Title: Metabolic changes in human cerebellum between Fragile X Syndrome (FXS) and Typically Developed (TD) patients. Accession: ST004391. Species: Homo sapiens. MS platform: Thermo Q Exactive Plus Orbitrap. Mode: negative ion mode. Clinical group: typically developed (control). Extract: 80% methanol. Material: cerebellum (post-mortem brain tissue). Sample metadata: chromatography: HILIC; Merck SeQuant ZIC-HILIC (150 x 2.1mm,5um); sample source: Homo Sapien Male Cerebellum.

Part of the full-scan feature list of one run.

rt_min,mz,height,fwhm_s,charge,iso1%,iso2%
8.47,106.040,7.9e5,6,1,6,-
8.47,107.035,3.1e5,6,-,-,-
8.49,94.979,8.7e5,86,-,-,-
8.49,117.928,4.3e5,25,-,-,-
8.54,102.055,6.2e5,6,-,-,-
8.54,166.053,5.7e5,65,-,-,-
8.56,161.045,1.4e6,15,1,7,-
8.59,188.056,1.4e7,15,1,8,1
8.59,144.066,3.1e5,15,-,-,-
8.61,287.982,2.0e6,10,1,10,3
8.64,194.905,9.7e5,17,-,-,-
8.64,200.056,7.2e5,10,1,10,-
8.64,204.051,3.9e5,9,1,8,-
8.64,254.078,3.6e5,9,1,14,-
8.64,121.028,3.1e5,29,1,9,-
8.66,104.034,1.7e6,16,1,4,25
8.66,100.932,5.6e5,4,-,-,-
8.66,115.920,2.4e5,10,-,-,-
8.66,406.002,3.2e5,7,1,19,7
8.68,130.050,6.1e5,4,-,-,-
8.68,243.977,2.6e5,9,1,8,-
8.69,306.077,3.6e6,10,1,12,1
8.69,227.960,4.3e5,9,-,-,-
8.69,246.971,4.2e5,7,1,17,7
8.71,245.971,5.1e6,8,-,-,-
8.71,183.970,3.7e6,9,1,3,3
8.71,201.981,1.5e6,10,-,-,-
8.71,115.075,6.4e5,43,-,-,-
8.71,184.970,3.5e5,9,-,-,-
8.71,382.101,6.9e5,8,1,14,4
8.71,315.081,5.6e5,11,1,12,2
8.73,313.974,1.7e6,10,1,11,2
8.73,176.044,9.7e5,6,-,-,-
8.73,74.023,8.2e5,11,-,-,-
8.73,129.091,7.9e5,17,-,-,-
8.73,349.019,6.2e5,10,1,6,32
8.73,112.050,3.9e5,24,-,-,-
8.73,429.105,3.5e5,7,1,9,-
8.73,147.042,3.5e5,11,-,-,-
8.73,112.039,3.2e5,6,-,-,-
8.73,383.084,2.9e5,7,1,15,-
8.76,214.048,1.3e7,11,1,5,1
8.76,102.055,4.3e6,9,1,5,-
8.76,114.018,9.5e5,6,-,-,-
8.76,156.029,5.9e5,6,-,-,-
8.76,96.968,5.4e5,6,-,-,-
8.76,168.027,4.3e5,19,-,-,-
8.78,146.045,7.4e7,13,1,0,1
8.78,128.034,5.8e6,14,1,6,-
8.78,147.048,4.0e6,13,1,2,1
8.78,273.966,3.3e6,20,1,11,2
8.78,93.033,1.4e6,4,-,-,-
8.78,89.023,1.3e6,7,-,-,-
8.78,174.031,9.4e5,11,-,-,-
8.78,219.976,3.5e5,13,-,-,-
8.78,174.029,3.5e5,10,-,-,-
8.80,329.112,3.2e5,9,1,10,-
8.83,174.040,1.7e8,14,1,7,1
8.83,130.050,5.8e6,13,1,5,-
8.83,114.018,1.3e6,10,1,5,-
8.83,131.081,1.0e6,6,-,-,-
8.83,156.029,7.9e5,4,-,-,-
8.83,115.075,6.4e5,4,-,-,-
8.83,115.002,5.4e5,9,-,-,-
8.83,112.039,5.1e5,11,-,-,-
8.83,78.958,4.0e5,10,-,-,-
8.85,88.039,1.8e6,10,-,-,-
8.85,244.059,1.3e6,13,1,9,-
8.85,146.049,8.2e5,14,-,-,-
8.85,175.037,6.2e5,14,-,-,-
8.85,91.021,2.6e5,110,-,-,-
8.86,335.003,3.7e5,7,1,10,38
8.87,174.087,1.3e6,13,1,8,-
8.87,182.058,1.0e6,14,-,-,-
8.87,145.051,6.0e5,6,-,-,-
8.87,109.040,5.5e5,6,-,-,-
8.87,131.035,2.9e5,6,-,-,-
8.87,146.024,2.8e5,10,-,-,-
8.90,131.082,1.2e6,6,-,-,-
8.90,371.071,2.5e5,9,1,14,9
8.92,89.023,1.5e6,4,-,-,-
8.92,93.033,1.3e6,7,-,-,-
8.92,174.032,8.7e5,6,-,-,-
8.92,115.002,5.3e5,6,-,-,-
8.92,300.049,2.7e5,13,1,20,-
8.92,160.060,2.4e5,11,-,-,-
8.95,174.034,3.2e5,6,-,-,-
8.95,143.975,3.1e5,6,-,-,-
8.95,80.964,3.0e5,29,-,-,-
8.97,132.029,2.0e7,13,1,5,1
8.97,205.960,1.8e6,14,1,6,39
8.97,320.988,5.9e5,10,1,5,35
8.97,206.958,3.5e5,13,-,-,-
9.00,239.115,3.7e6,11,1,11,-
9.02,89.023,1.6e6,48,-,-,-
9.02,231.955,1.3e6,9,-,-,-
9.02,143.975,5.9e5,7,-,-,-
9.02,287.050,3.3e5,9,1,8,-
9.02,115.920,3.0e5,10,-,-,-
9.04,93.033,1.4e6,42,-,-,-
